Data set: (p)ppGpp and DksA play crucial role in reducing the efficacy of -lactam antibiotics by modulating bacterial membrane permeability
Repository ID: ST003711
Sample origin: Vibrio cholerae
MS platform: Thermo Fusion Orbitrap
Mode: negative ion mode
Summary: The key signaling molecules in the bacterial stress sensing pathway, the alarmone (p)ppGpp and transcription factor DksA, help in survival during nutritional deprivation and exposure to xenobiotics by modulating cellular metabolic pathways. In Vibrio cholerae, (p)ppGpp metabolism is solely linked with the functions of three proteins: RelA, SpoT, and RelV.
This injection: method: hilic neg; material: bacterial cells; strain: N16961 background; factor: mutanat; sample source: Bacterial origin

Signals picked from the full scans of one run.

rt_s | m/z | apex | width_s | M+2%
141 | 674.3367 | 9.6e3 | 18 | -
141 | 917.0130 | 9.1e3 | 9 | -
143 | 410.2218 | 5.1e4 | 50 | -
143 | 946.5094 | 4.1e4 | 52 | -
143 | 675.6683 | 2.6e4 | 48 | -
143 | 781.6750 | 1.8e4 | 48 | -
143 | 931.7609 | 1.7e4 | 52 | -
143 | 929.7639 | 1.6e4 | 50 | -
143 | 821.0050 | 1.4e4 | 30 | -
143 | 127.0166 | 1.4e4 | 12 | -
143 | 258.0469 | 1.3e4 | 25 | -
143 | 981.6790 | 1.3e4 | 25 | -
143 | 405.9922 | 1.1e4 | 57 | -
145 | 839.5043 | 4.7e4 | 55 | -
145 | 481.3231 | 3.3e4 | 59 | -
145 | 479.9917 | 2.4e4 | 57 | -
145 | 787.0002 | 2.0e4 | 53 | -
145 | 146.9669 | 1.9e4 | 53 | -
145 | 589.3267 | 1.7e4 | 50 | -
145 | 483.3200 | 1.6e4 | 55 | -
145 | 352.9890 | 1.4e4 | 55 | -
145 | 252.9737 | 1.2e4 | 53 | -
145 | 413.9804 | 1.2e4 | 60 | -
145 | 589.9924 | 1.0e4 | 18 | -
145 | 439.4834 | 9.1e3 | 14 | -
145 | 545.4900 | 7.7e3 | 23 | -
146 | 835.3440 | 5.4e4 | 55 | -
146 | 407.9893 | 5.2e4 | 57 | -
146 | 697.3303 | 4.9e4 | 53 | -
146 | 515.9929 | 4.5e4 | 59 | -
146 | 461.9910 | 4.0e4 | 52 | -
146 | 250.9765 | 4.0e4 | 50 | -
146 | 246.9824 | 4.0e4 | 46 | -
146 | 489.4913 | 3.8e4 | 48 | -
146 | 302.9813 | 3.5e4 | 55 | -
146 | 357.9816 | 3.5e4 | 41 | -
146 | 834.0129 | 3.4e4 | 52 | -
146 | 480.6573 | 3.3e4 | 52 | -
146 | 445.3218 | 3.3e4 | 48 | -
146 | 835.5105 | 3.3e4 | 52 | -
146 | 436.4879 | 3.3e4 | 57 | -
146 | 660.6635 | 3.2e4 | 50 | -
146 | 383.4848 | 3.2e4 | 48 | -
146 | 768.0013 | 3.1e4 | 52 | -
146 | 91.9665 | 3.1e4 | 48 | -
146 | 408.9879 | 3.0e4 | 46 | -
146 | 199.9702 | 3.0e4 | 48 | -
146 | 437.4865 | 3.0e4 | 46 | -
146 | 802.0054 | 2.9e4 | 37 | -
146 | 435.4894 | 2.8e4 | 50 | -
146 | 444.6561 | 2.7e4 | 57 | -
146 | 358.9802 | 2.7e4 | 50 | -
146 | 332.4785 | 2.6e4 | 30 | -
146 | 491.4883 | 2.6e4 | 50 | -
146 | 281.0362 | 2.6e4 | 27 | -
146 | 553.3255 | 2.6e4 | 57 | -
146 | 305.9769 | 2.5e4 | 46 | -
146 | 428.3200 | 2.5e4 | 44 | -
146 | 768.6665 | 2.5e4 | 30 | -
146 | 381.4876 | 2.5e4 | 52 | -
146 | 427.6540 | 2.4e4 | 46 | -
146 | 802.6711 | 2.4e4 | 57 | -
146 | 110.9167 | 2.3e4 | 46 | -
146 | 927.6765 | 2.2e4 | 52 | -
146 | 275.4812 | 2.1e4 | 57 | -
146 | 365.2466 | 2.0e4 | 64 | -
146 | 300.9842 | 1.9e4 | 48 | -
146 | 928.3426 | 1.8e4 | 34 | -
146 | 842.9857 | 1.8e4 | 11 | -
146 | 428.9853 | 1.8e4 | 55 | -
146 | 461.6582 | 1.6e4 | 39 | -
146 | 487.4942 | 1.5e4 | 46 | -
146 | 274.4827 | 1.5e4 | 55 | -
146 | 518.9883 | 1.4e4 | 46 | -
146 | 492.4870 | 1.4e4 | 59 | -
146 | 787.6655 | 1.3e4 | 16 | -
146 | 621.9988 | 1.3e4 | 37 | -
146 | 876.2611 | 1.2e4 | 43 | -
146 | 799.3423 | 1.2e4 | 34 | -
146 | 326.1879 | 1.1e4 | 12 | -
148 | 327.4859 | 4.8e4 | 46 | -
148 | 783.0064 | 4.2e4 | 53 | -
148 | 658.6664 | 4.0e4 | 60 | -
148 | 500.9879 | 3.9e4 | 48 | -
148 | 840.6693 | 3.6e4 | 57 | -
148 | 382.4861 | 3.2e4 | 43 | -
148 | 445.9875 | 3.1e4 | 28 | -
148 | 640.9987 | 3.0e4 | 52 | -
148 | 299.9857 | 2.7e4 | 52 | -
148 | 841.3351 | 2.7e4 | 52 | -
148 | 384.4833 | 2.5e4 | 34 | -
148 | 838.3397 | 2.5e4 | 50 | -
148 | 276.4797 | 2.4e4 | 36 | -
148 | 466.9836 | 2.4e4 | 53 | -
148 | 837.2579 | 2.3e4 | 44 | -
148 | 464.3208 | 2.3e4 | 57 | -
148 | 446.6533 | 2.2e4 | 36 | -
148 | 871.3452 | 2.2e4 | 50 | -
148 | 606.3288 | 2.1e4 | 48 | -
148 | 657.3349 | 2.1e4 | 55 | -
148 | 819.6736 | 2.1e4 | 52 | -
148 | 519.9869 | 2.0e4 | 41 | -
148 | 443.9904 | 1.9e4 | 50 | -
148 | 434.4909 | 1.9e4 | 52 | -
148 | 732.6659 | 1.9e4 | 55 | -
148 | 623.9962 | 1.9e4 | 52 | -
148 | 639.6670 | 1.7e4 | 48 | -
148 | 604.3315 | 1.7e4 | 43 | -
148 | 925.0145 | 1.7e4 | 39 | -
148 | 943.3472 | 1.6e4 | 53 | -
148 | 542.4945 | 1.6e4 | 48 | -
148 | 514.9943 | 1.6e4 | 50 | -
148 | 924.3480 | 1.4e4 | 25 | -
148 | 749.0014 | 1.3e4 | 53 | -
148 | 478.6602 | 1.2e4 | 18 | -
148 | 624.6614 | 1.2e4 | 18 | -
148 | 544.4915 | 1.2e4 | 55 | -
148 | 458.9956 | 1.2e4 | 55 | -
148 | 840.3372 | 1.2e4 | 43 | -
148 | 596.4963 | 1.1e4 | 27 | -
148 | 406.9906 | 1.0e4 | 12 | -
148 | 178.9495 | 8.9e3 | 25 | -
150 | 692.6703 | 5.2e4 | 53 | -
150 | 259.0406 | 4.7e4 | 30 | -
150 | 331.4800 | 4.6e4 | 50 | -
150 | 943.5140 | 4.5e4 | 55 | -
150 | 978.6831 | 4.2e4 | 53 | -
150 | 676.9997 | 4.1e4 | 50 | -
150 | 784.3377 | 3.9e4 | 57 | -
150 | 659.9978 | 3.7e4 | 52 | -
150 | 766.6697 | 3.7e4 | 50 | -
150 | 978.0172 | 3.5e4 | 52 | -
150 | 697.9960 | 3.0e4 | 53 | -
150 | 678.9965 | 2.9e4 | 57 | -
150 | 983.3430 | 2.6e4 | 50 | -
150 | 891.0095 | 2.5e4 | 28 | -
150 | 642.3299 | 2.3e4 | 59 | -
150 | 839.2553 | 2.3e4 | 41 | -
150 | 587.3295 | 2.0e4 | 46 | -
150 | 731.5009 | 1.8e4 | 18 | -
150 | 513.9958 | 1.8e4 | 52 | -
150 | 679.6624 | 1.6e4 | 57 | -
150 | 929.2643 | 1.2e4 | 53 | -
150 | 946.6755 | 1.2e4 | 46 | -
150 | 917.5117 | 1.1e4 | 37 | -
150 | 691.3394 | 1.1e4 | 43 | -
150 | 391.6529 | 9.5e3 | 20 | -
152 | 220.9380 | 3.9e4 | 53 | -
152 | 834.6786 | 3.5e4 | 52 | -
152 | 767.3356 | 3.3e4 | 53 | -
152 | 785.6691 | 3.2e4 | 55 | -
152 | 481.9887 | 2.8e4 | 62 | -
152 | 426.9884 | 2.5e4 | 46 | -
152 | 890.0113 | 2.3e4 | 39 | -
152 | 948.0069 | 2.2e4 | 43 | -
152 | 362.0690 | 2.1e4 | 41 | -
152 | 501.6535 | 1.9e4 | 52 | -
152 | 837.6739 | 1.8e4 | 55 | -
152 | 429.6508 | 1.8e4 | 41 | -
152 | 412.2188 | 1.6e4 | 27 | -
152 | 942.6815 | 1.4e4 | 20 | -
152 | 543.4930 | 1.3e4 | 23 | -
152 | 786.0025 | 1.3e4 | 36 | -
152 | 817.6759 | 1.0e4 | 16 | -
152 | 506.6327 | 9.6e3 | 21 | -
152 | 84.0089 | 9.4e3 | 23 | -
152 | 136.0281 | 9.0e3 | 11 | -
152 | 384.9021 | 7.9e3 | 27 | -
153 | 980.6801 | 5.3e4 | 57 | -
153 | 783.6721 | 4.2e4 | 53 | -
153 | 982.6772 | 3.4e4 | 53 | -
153 | 552.6598 | 3.4e4 | 52 | -
153 | 676.3341 | 3.4e4 | 55 | -
153 | 874.0077 | 3.3e4 | 57 | -
153 | 517.3241 | 2.7e4 | 52 | -
153 | 173.0049 | 2.5e4 | 23 | -
153 | 729.3374 | 2.1e4 | 44 | -
153 | 607.6600 | 2.0e4 | 46 | -
153 | 926.3453 | 1.9e4 | 48 | -
153 | 695.0002 | 1.8e4 | 50 | -
153 | 319.2411 | 1.8e4 | 37 | -
153 | 932.2600 | 1.8e4 | 44 | -
153 | 728.6717 | 1.7e4 | 46 | -
153 | 781.0090 | 1.6e4 | 57 | -
153 | 876.6701 | 1.4e4 | 39 | -
153 | 172.0979 | 1.4e4 | 62 | -
153 | 889.0123 | 1.1e4 | 16 | -
153 | 382.9051 | 8.5e3 | 7 | -
155 | 730.0031 | 4.2e4 | 57 | -
155 | 872.6763 | 3.3e4 | 52 | -
155 | 732.0000 | 3.0e4 | 52 | -
155 | 942.5155 | 3.0e4 | 52 | -
155 | 764.6728 | 2.7e4 | 43 | -
155 | 841.0030 | 2.6e4 | 46 | -
155 | 977.3517 | 2.4e4 | 41 | -
155 | 605.6631 | 2.3e4 | 48 | -
155 | 554.6567 | 1.9e4 | 46 | -
155 | 696.9970 | 1.8e4 | 48 | -
155 | 496.3283 | 1.7e4 | 60 | -
155 | 570.9931 | 1.6e4 | 28 | -
